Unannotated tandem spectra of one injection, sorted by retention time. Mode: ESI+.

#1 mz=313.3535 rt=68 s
ProductMz	intensity
123.070	48
149.048	59
151.103	61
215.263	58
219.055	88
228.192	50
257.176	54
295.162	54
297.047	84
301.115	100

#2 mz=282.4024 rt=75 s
ProductMz	intensity
135.104	16
149.085	17
163.162	15
177.152	33
226.103	15
245.128	23
247.206	98
248.219	22
263.177	33
265.205	100

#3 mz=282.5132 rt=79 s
ProductMz	intensity
149.103	20
163.083	18
191.154	17
226.154	15
237.023	19
245.109	25
247.241	100
248.254	23
263.130	25
265.242	89

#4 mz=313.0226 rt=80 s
ProductMz	intensity
135.146	96
137.144	48
239.117	72
257.198	60
275.097	100
277.203	97
285.334	67
293.208	60
294.058	92
296.291	88

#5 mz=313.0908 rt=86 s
ProductMz	intensity
123.164	100
149.072	38
183.065	31
191.071	34
229.210	31
257.173	69
294.090	36
295.230	42
296.205	31
296.990	67

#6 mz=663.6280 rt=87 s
ProductMz	intensity
495.257	39
496.245	25
497.143	7
551.270	80
552.304	40
553.309	10
607.273	100
607.456	20
608.280	27
617.875	7

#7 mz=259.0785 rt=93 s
ProductMz	intensity
120.959	34
123.029	51
173.972	100
187.121	32
215.045	30
223.098	36
235.884	28
239.169	41
240.204	63
241.147	43

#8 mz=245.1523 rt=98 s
ProductMz	intensity
120.087	46
120.929	23
165.061	36
187.069	25
199.147	92
201.084	27
215.131	32
217.145	100
225.069	27
227.036	27

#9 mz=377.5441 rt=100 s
ProductMz	intensity
157.161	31
159.045	32
171.092	41
197.189	31
251.119	100
252.168	19
253.196	26
293.240	20
359.232	55
361.241	24

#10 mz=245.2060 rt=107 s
ProductMz	intensity
120.038	40
165.061	48
171.129	50
183.076	52
185.108	71
199.137	100
200.143	56
217.193	91
225.027	56
226.996	42

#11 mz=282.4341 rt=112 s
ProductMz	intensity
135.109	14
149.154	18
163.155	20
177.160	16
236.949	16
245.152	16
247.270	100
248.197	13
263.161	27
265.189	73

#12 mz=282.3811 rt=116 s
ProductMz	intensity
111.141	15
135.120	15
149.169	18
177.165	19
237.052	15
245.123	30
247.254	100
248.246	11
263.175	30
265.216	70

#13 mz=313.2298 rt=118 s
ProductMz	intensity
123.138	57
149.093	66
219.164	70
229.120	48
239.228	94
257.290	49
294.233	66
295.208	62
296.301	100
297.097	68

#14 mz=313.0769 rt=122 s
ProductMz	intensity
132.930	39
147.009	62
205.000	40
236.084	37
237.225	71
242.741	55
257.227	38
267.173	68
295.061	100
296.238	52

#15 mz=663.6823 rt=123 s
ProductMz	intensity
495.238	21
496.228	15
551.315	76
552.252	40
606.975	10
607.293	100
607.453	16
608.301	30
608.540	7
615.895	8

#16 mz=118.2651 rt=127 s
ProductMz	intensity
107.954	100

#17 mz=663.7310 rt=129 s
ProductMz	intensity
495.267	29
496.236	22
551.243	81
551.406	10
552.228	38
607.295	100
607.467	11
608.445	22
617.724	7
644.260	9

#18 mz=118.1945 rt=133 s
ProductMz	intensity
100.044	100

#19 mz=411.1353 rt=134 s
ProductMz	intensity
134.089	13
162.092	18
189.116	14
189.999	32
283.197	100
284.201	25
391.358	12
393.087	13
393.321	15
395.474	11

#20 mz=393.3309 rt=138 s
ProductMz	intensity
150.016	14
168.109	15
239.207	17
241.119	17
251.155	39
267.109	15
268.141	100
269.128	35
376.205	35
377.280	33

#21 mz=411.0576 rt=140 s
ProductMz	intensity
161.970	22
175.111	12
190.075	75
283.229	100
289.067	25
373.084	14
377.300	17
389.300	18
392.128	17
393.254	16

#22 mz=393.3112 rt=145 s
ProductMz	intensity
251.080	24
253.050	10
267.123	25
268.171	100
269.157	36
334.144	12
375.247	14
376.061	14
376.305	25
377.387	24

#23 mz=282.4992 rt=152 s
ProductMz	intensity
121.159	17
135.124	15
149.057	14
163.157	14
237.016	21
245.114	14
247.195	100
263.184	22
264.119	15
265.203	63

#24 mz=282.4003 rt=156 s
ProductMz	intensity
135.137	14
149.092	13
163.140	16
177.108	15
191.172	11
226.026	10
245.175	26
247.205	100
263.131	34
265.227	76

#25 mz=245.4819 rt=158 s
ProductMz	intensity
120.071	56
133.055	37
135.084	40
144.964	33
157.036	37
185.061	39
199.062	100
209.180	39
217.109	53
227.061	37

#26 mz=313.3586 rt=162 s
ProductMz	intensity
111.077	30
123.053	38
151.155	46
163.147	34
251.875	34
254.108	36
257.215	47
295.024	100
296.241	86
297.155	79

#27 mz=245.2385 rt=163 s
ProductMz	intensity
120.154	43
171.038	32
185.048	22
199.105	53
209.055	35
215.026	27
217.095	100
226.174	19
227.147	46
228.107	25

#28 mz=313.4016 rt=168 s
ProductMz	intensity
123.123	34
151.072	26
161.148	37
238.198	20
252.128	21
257.304	24
294.205	38
295.151	71
296.299	69
297.132	100

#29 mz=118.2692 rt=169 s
ProductMz	intensity
116.022	100

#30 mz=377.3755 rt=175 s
ProductMz	intensity
133.078	16
159.020	23
171.219	15
195.064	15
211.093	15
251.132	100
252.204	17
253.080	21
322.101	19
361.032	28

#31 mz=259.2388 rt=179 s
ProductMz	intensity
135.170	23
144.134	24
173.981	100
210.116	30
222.788	26
223.029	42
228.831	19
235.786	22
240.175	28
241.059	21

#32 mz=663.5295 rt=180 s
ProductMz	intensity
495.228	38
496.199	19
551.226	80
551.399	12
552.059	10
552.307	37
600.750	8
607.029	11
607.294	100
608.256	31

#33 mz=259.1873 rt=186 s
ProductMz	intensity
129.055	12
159.175	18
163.027	18
173.966	100
222.178	24
226.114	12
238.866	15
240.104	38
241.143	29
241.889	18

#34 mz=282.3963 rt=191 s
ProductMz	intensity
135.145	20
149.159	24
163.118	18
167.085	14
237.002	27
245.155	19
247.209	100
263.117	23
264.093	16
265.172	83

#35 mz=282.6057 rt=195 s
ProductMz	intensity
135.181	22
149.097	26
205.087	15
226.081	13
237.042	12
245.188	14
247.228	100
248.276	17
263.195	25
265.220	42

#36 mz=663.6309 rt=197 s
ProductMz	intensity
495.346	24
496.220	18
497.278	8
551.266	96
551.974	6
552.281	24
607.359	100
608.265	25
644.924	6
645.495	6

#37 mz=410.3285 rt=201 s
ProductMz	intensity
162.104	24
190.089	73
233.186	17
283.168	100
287.869	16
288.951	28
289.178	16
381.181	18
390.697	18
393.272	21

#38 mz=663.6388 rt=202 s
ProductMz	intensity
495.218	35
496.200	18
551.239	100
552.267	44
553.174	18
601.719	10
607.249	95
607.401	10
608.337	17
617.284	9

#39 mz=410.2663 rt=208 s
ProductMz	intensity
162.073	23
190.102	75
231.127	14
283.163	100
299.296	18
388.348	27
388.721	17
391.142	14
392.116	23
393.234	32

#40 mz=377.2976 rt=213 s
ProductMz	intensity
157.075	19
183.105	21
197.083	16
251.167	100
252.209	17
253.157	31
307.083	15
322.051	48
359.358	17
361.165	24

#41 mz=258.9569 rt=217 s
ProductMz	intensity
173.971	100
178.084	19
187.000	21
188.033	13
230.077	13
235.790	23
237.772	14
238.866	14
239.866	41
241.098	14

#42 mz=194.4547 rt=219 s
ProductMz	intensity
107.021	19
133.054	36
136.021	61
150.047	29
151.864	8
154.928	31
170.053	66
175.106	57
175.961	100

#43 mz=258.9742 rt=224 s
ProductMz	intensity
117.084	18
121.115	17
144.116	17
174.015	100
197.928	23
215.116	19
235.847	24
239.162	23
240.180	36
256.975	26

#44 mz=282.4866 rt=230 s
ProductMz	intensity
135.127	29
149.150	27
191.104	18
226.043	31
237.024	29
247.201	100
248.245	18
263.045	31
265.260	66
266.229	12

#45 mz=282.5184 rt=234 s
ProductMz	intensity
121.150	21
149.153	19
163.137	17
177.147	29
191.183	20
225.980	23
247.222	100
248.169	17
263.160	22
265.195	93

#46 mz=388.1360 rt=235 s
ProductMz	intensity
199.075	5
329.079	5
345.725	5
361.084	6
366.781	5
369.084	14
370.098	6
370.676	5
371.191	100
372.219	11

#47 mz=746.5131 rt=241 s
ProductMz	intensity
226.146	13
365.242	7
628.178	9
631.889	8
654.647	7
682.288	100
683.241	31
684.226	9
700.047	9
726.740	10

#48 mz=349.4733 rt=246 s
ProductMz	intensity
246.939	25
249.973	26
261.986	62
321.951	43
328.960	30
329.916	27
330.131	33
331.154	100
332.022	35
332.898	24

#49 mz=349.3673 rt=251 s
ProductMz	intensity
252.178	51
261.880	100
278.086	38
282.340	43
301.084	43
313.166	51
322.030	93
329.783	60
331.141	55
333.126	78

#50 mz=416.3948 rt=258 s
ProductMz	intensity
205.070	9
249.065	4
360.079	11
370.828	3
371.183	49
372.253	6
380.853	4
381.129	11
399.165	100
400.137	17

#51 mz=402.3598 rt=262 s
ProductMz	intensity
229.109	7
247.114	8
283.126	7
289.110	7
307.116	24
325.122	97
326.119	19
367.107	21
385.079	100
386.036	16

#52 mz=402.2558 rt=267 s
ProductMz	intensity
265.090	8
289.104	8
307.083	31
325.128	75
326.128	13
366.110	9
367.044	21
384.311	12
385.079	100
386.046	10

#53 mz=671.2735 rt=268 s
ProductMz	intensity
347.081	100
348.099	13
543.464	7
580.866	7
607.056	5
610.678	8
623.890	5
625.565	7
635.855	12
654.348	10

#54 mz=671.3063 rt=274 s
ProductMz	intensity
256.955	15
587.586	16
598.231	15
624.470	16
626.048	15
648.931	15
649.834	17
651.978	23
654.337	100
655.215	26

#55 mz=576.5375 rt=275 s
ProductMz	intensity
183.189	11
211.114	40
212.086	8
251.112	47
326.179	100
327.233	11
433.224	7
461.238	98
462.267	20
558.166	7

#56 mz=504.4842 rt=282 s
ProductMz	intensity
177.037	7
204.998	10
459.215	67
460.201	12
468.541	7
469.181	13
486.685	7
487.212	100
487.983	7
488.229	16

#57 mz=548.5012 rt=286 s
ProductMz	intensity
205.065	12
221.125	6
249.121	6
309.142	6
415.231	5
503.248	68
504.250	17
513.083	11
531.193	100
532.174	19

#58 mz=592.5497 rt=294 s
ProductMz	intensity
205.058	18
221.108	7
249.055	7
265.084	6
503.293	6
547.255	77
548.243	19
556.972	6
575.213	100
576.217	19

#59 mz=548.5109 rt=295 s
ProductMz	intensity
205.072	35
458.917	15
488.006	14
503.172	81
504.226	25
511.154	15
512.760	20
529.981	25
531.225	100
532.234	19

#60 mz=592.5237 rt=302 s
ProductMz	intensity
492.204	90
492.721	39
547.225	52
555.109	39
555.987	25
573.054	19
574.064	21
575.179	100
575.963	21
576.184	18

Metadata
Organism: Fungi
Instrument: amaZon X
Preparation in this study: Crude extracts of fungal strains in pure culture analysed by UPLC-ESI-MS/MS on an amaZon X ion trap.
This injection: method: UPLC-ESI-MS/MS, amaZon X; setting: root endosphere isolate; material: crude extract of pure fungal culture
Dataset: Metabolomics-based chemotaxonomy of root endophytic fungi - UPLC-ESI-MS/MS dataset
